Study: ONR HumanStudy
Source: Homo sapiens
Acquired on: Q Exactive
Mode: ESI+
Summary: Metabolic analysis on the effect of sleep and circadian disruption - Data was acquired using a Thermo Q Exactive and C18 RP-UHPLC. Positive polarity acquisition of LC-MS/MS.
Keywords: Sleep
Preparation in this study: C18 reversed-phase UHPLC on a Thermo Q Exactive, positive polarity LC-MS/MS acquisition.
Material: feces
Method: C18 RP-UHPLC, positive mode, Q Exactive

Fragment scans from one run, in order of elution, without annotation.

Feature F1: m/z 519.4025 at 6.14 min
m/z (Th)  RA
59.061  0.087
189.093  0.032
223.134  0.040
233.118  0.032
234.122  0.030
235.098  0.033
235.108  0.051
235.130  1.000
236.133  0.170
519.404  0.748

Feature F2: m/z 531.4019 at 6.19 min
m/z (Th)  RA
219.099  0.106
233.114  1.000
234.118  0.120
531.402  0.381

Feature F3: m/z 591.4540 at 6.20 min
m/z (Th)  RA
59.050  0.031
123.042  0.138
307.187  1.000
308.190  0.193

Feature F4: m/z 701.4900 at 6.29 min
m/z (Th)  RA
59.050  0.074
81.070  0.036
95.085  0.035
252.268  0.111
253.271  0.031
264.229  0.035
264.241  0.044
264.268  1.000
265.271  0.354
266.274  0.038
282.278  0.080
283.281  0.031
417.224  0.251
418.228  0.057
520.509  0.041
521.510  0.035
701.497  0.102

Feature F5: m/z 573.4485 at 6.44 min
m/z (Th)  RA
261.145  1.000
262.149  0.162
263.125  0.060
573.448  0.507

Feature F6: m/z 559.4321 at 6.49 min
m/z (Th)  RA
219.099  0.034
233.114  1.000
234.118  0.140
559.433  0.261

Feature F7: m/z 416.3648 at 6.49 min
m/z (Th)  RA
90.977  0.037
150.070  0.269
151.075  1.000
152.083  0.119
164.084  0.038
177.093  0.046
191.107  0.285
416.365  0.666

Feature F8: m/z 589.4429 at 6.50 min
m/z (Th)  RA
249.110  0.019
277.141  0.024
281.299  0.011
291.196  0.007
305.171  0.103
306.175  0.021
335.347  0.012
589.443  1.000

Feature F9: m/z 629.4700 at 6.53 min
m/z (Th)  RA
317.172  1.000
318.175  0.197
629.475  0.223

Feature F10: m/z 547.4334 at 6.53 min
m/z (Th)  RA
81.071  0.039
209.115  0.096
235.108  0.033
235.130  0.776
236.133  0.114
547.434  1.000

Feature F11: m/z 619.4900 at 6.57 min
m/z (Th)  RA
73.029  0.036
81.070  0.060
95.086  0.039
107.086  0.036
164.921  0.073
307.136  0.033
307.187  1.000
308.190  0.207

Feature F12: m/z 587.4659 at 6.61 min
m/z (Th)  RA
59.050  0.113
261.120  0.049
261.145  1.000
262.149  0.147
263.129  0.034
275.165  0.033
277.145  0.039
281.300  0.041
303.197  0.036
335.347  0.047
587.465  0.323

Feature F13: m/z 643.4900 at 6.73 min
m/z (Th)  RA
81.071  0.046
95.086  0.037
149.098  0.037
151.112  0.068
233.079  0.038
317.138  0.054
317.171  1.000
318.175  0.218
359.225  0.038
361.241  0.047
643.491  0.205

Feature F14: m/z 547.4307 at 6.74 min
m/z (Th)  RA
263.161  1.000
264.164  0.168
547.431  0.191

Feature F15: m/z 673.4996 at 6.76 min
m/z (Th)  RA
81.071  0.041
223.098  0.071
315.161  0.042
333.130  0.050
333.166  1.000
334.170  0.210
335.186  0.055
361.203  0.059
361.239  0.075
389.230  0.067
395.374  0.038
673.501  0.649

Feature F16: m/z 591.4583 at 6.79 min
m/z (Th)  RA
74.097  0.056
81.070  0.032
142.939  0.896
251.128  0.069
279.160  0.083
511.294  0.032
591.458  1.000

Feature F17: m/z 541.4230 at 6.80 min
m/z (Th)  RA
201.089  0.681
202.095  0.092
217.123  0.051
541.423  1.000

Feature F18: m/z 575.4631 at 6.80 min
m/z (Th)  RA
223.130  0.460
233.118  0.039
234.121  0.038
235.108  0.045
235.130  1.000
236.134  0.133
249.147  0.062
263.161  0.265
264.169  0.058
278.288  0.053
291.192  0.310
292.200  0.048
575.464  0.653

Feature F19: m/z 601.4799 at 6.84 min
m/z (Th)  RA
261.145  1.000
262.149  0.164
601.480  0.381

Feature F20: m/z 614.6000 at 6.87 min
m/z (Th)  RA
81.071  0.088
85.065  0.032
95.086  0.041
193.124  0.036
209.120  0.038
303.191  0.184
307.309  1.000
308.298  0.260
308.326  0.169
309.301  0.128
309.332  0.035
335.344  0.080
343.226  0.036
395.368  0.177
411.371  0.082
412.373  0.096
447.351  0.033
614.597  0.837

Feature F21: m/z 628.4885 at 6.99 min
m/z (Th)  RA
227.204  0.047
301.176  0.251
302.179  0.066
317.172  0.130
345.210  0.067
345.246  0.079
493.237  0.034
560.416  0.038
560.501  1.000
561.504  0.417
562.510  0.059

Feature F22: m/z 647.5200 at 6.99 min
m/z (Th)  RA
57.071  0.032
81.070  0.061
164.922  0.068
307.187  1.000
308.191  0.175

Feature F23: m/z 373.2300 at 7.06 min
m/z (Th)  RA
62.976  0.034
90.977  1.000
91.926  0.038
294.349  0.038
327.166  0.044
327.226  0.853
328.229  0.307

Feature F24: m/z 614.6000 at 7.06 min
m/z (Th)  RA
261.145  0.281
262.252  0.095
303.197  0.062
307.309  1.000
308.298  0.342
308.328  0.144
309.300  0.084
309.327  0.141
331.224  0.031
335.347  0.115
343.226  0.037
614.598  0.614

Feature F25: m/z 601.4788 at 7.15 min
m/z (Th)  RA
233.114  1.000
234.118  0.138
261.145  0.171
601.479  0.277

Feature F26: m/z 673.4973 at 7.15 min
m/z (Th)  RA
57.013  0.023
95.086  0.068
137.876  0.028
142.022  0.032
150.840  0.030
271.821  0.035
287.161  0.033
333.172  0.138
335.188  0.075
353.078  0.041
361.236  0.379
362.241  0.094
363.218  0.060
374.757  0.035
389.234  0.061
396.263  0.040
508.222  0.043
537.045  0.031
656.118  0.033
673.500  1.000

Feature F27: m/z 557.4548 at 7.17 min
m/z (Th)  RA
59.050  0.095
80.948  0.147
90.978  0.259
118.010  0.060
125.871  0.054
148.983  0.079
158.966  0.121
217.083  0.077
273.186  0.090
478.038  0.065
557.453  1.000

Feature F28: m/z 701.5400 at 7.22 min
m/z (Th)  RA
57.071  0.039
69.045  0.064
83.086  0.044
90.977  0.918
158.964  0.781
226.951  1.000
261.148  0.045
294.941  0.054
333.168  0.273
334.177  0.048
361.201  0.157
361.241  0.680
362.244  0.177
362.929  0.064
389.229  0.377
390.240  0.089
391.252  0.048
492.557  0.042
625.607  0.043
628.379  0.044
654.907  0.039
701.536  0.412

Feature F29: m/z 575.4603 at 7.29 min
m/z (Th)  RA
263.161  1.000
264.164  0.163
373.232  0.040
575.458  0.182

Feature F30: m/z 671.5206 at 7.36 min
m/z (Th)  RA
149.098  0.048
151.114  0.039
167.108  0.039
269.250  0.036
317.138  0.053
317.172  1.000
318.175  0.192
359.226  0.060
361.234  0.222
671.522  0.119

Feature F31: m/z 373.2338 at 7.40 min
m/z (Th)  RA
90.977  1.000
91.926  0.034
95.087  0.034
170.965  0.034
327.226  0.942
328.229  0.225
373.236  0.116

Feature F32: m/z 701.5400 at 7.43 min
m/z (Th)  RA
69.045  0.036
81.070  0.031
87.045  0.032
90.977  0.907
109.066  0.042
121.103  0.032
158.964  0.912
226.931  0.050
226.951  1.000
294.943  0.183
333.173  0.143
334.175  0.036
335.186  0.039
361.203  0.103
361.237  0.201
362.930  0.058
363.217  0.088
389.238  0.041
482.559  0.034
645.666  0.032
685.970  0.036
701.535  0.324

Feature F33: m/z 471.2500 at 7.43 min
m/z (Th)  RA
50.959  0.040
57.071  0.055
64.978  0.203
90.977  0.585
91.926  0.095
94.032  0.048
134.982  0.623
144.962  0.051
158.964  1.000
176.996  0.051
185.813  0.057
204.062  0.052
207.851  0.053
209.021  0.082
226.955  0.087
251.899  0.054
294.942  0.084
337.278  0.080
471.249  0.950

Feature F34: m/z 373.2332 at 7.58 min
m/z (Th)  RA
90.977  1.000
147.910  0.031
154.836  0.033
161.069  0.030
305.250  0.032
327.226  0.927
328.236  0.251
363.748  0.031
373.236  0.229

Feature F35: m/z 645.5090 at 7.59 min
m/z (Th)  RA
90.978  0.087
291.196  0.039
305.139  0.050
305.171  1.000
306.176  0.181
319.193  0.087
327.231  0.076
347.219  0.169
373.232  0.157
645.515  0.195

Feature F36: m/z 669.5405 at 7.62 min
m/z (Th)  RA
70.040  0.033
93.070  0.052
111.081  0.046
117.092  0.044
149.098  0.046
227.831  0.033
301.144  0.036
311.297  0.069
329.208  1.000
330.181  0.047
330.217  0.205
384.152  0.038
415.285  0.057
669.540  0.250

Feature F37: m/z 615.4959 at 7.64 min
m/z (Th)  RA
90.977  0.055
158.966  0.056
291.196  0.091
307.316  0.118
331.224  1.000
332.227  0.235
335.346  0.040
343.227  0.151
421.214  0.032

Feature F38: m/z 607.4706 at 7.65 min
m/z (Th)  RA
64.978  0.040
90.977  0.046
158.966  0.054
200.955  0.043
209.078  0.963
210.082  0.078
607.469  1.000

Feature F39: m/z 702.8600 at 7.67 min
m/z (Th)  RA
90.977  0.869
158.964  0.788
184.073  0.082
226.951  1.000
294.938  0.142
362.926  0.077
421.216  0.033

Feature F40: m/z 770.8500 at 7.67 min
m/z (Th)  RA
90.977  0.702
158.964  0.620
184.073  0.059
226.931  0.053
226.951  1.000
227.959  0.036
286.994  0.033
294.938  0.137
362.926  0.104
421.209  0.058
